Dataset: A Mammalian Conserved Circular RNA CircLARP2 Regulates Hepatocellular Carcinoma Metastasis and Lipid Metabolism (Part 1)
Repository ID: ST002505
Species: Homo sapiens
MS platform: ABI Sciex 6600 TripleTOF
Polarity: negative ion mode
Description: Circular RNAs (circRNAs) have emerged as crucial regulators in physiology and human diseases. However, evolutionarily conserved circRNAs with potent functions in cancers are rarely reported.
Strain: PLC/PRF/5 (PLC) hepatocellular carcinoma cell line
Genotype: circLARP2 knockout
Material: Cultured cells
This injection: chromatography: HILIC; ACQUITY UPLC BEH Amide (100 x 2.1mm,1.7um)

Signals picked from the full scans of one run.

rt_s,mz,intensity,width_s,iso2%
176,502.8614,2.2e5,15,-
176,650.8704,2.1e5,14,-
176,520.9118,2.1e5,22,-
176,550.8664,2.0e5,37,-
176,328.9051,1.4e5,14,-
176,233.9313,1.4e5,10,-
176,360.9149,1.3e5,11,-
176,666.8457,1.0e5,12,-
176,428.9024,1.0e5,7,-
176,392.8972,9.9e4,11,-
176,384.8753,9.8e4,12,-
177,446.9075,1.1e6,15,-
177,644.8534,3.0e5,13,-
177,388.8753,2.5e5,16,-
177,249.9788,2.3e5,12,-
177,574.3148,1.8e5,8,-
177,308.9079,1.6e5,13,-
177,598.8570,1.5e5,13,-
177,322.8880,1.2e5,12,-
177,468.8988,1.2e5,17,-
177,658.3924,1.1e5,10,-
177,706.8241,1.1e5,21,-
178,440.8904,9.2e5,15,-
178,203.0603,7.1e5,14,-
178,508.8779,6.4e5,17,-
178,226.9665,5.3e5,13,-
178,293.1770,2.9e5,12,-
178,248.9007,2.8e5,16,-
178,524.8508,2.6e5,14,-
178,570.8489,2.2e5,14,-
178,224.9389,1.7e5,10,-
178,680.8247,1.2e5,12,-
178,246.9372,1.2e5,11,-
178,350.9251,1.1e5,17,-
178,554.8715,1.1e5,12,-
178,336.9431,9.8e4,17,-
179,288.9375,6.6e5,14,14
179,474.1940,5.6e5,7,-
179,255.2337,4.9e5,6,-
179,576.8657,4.6e5,13,-
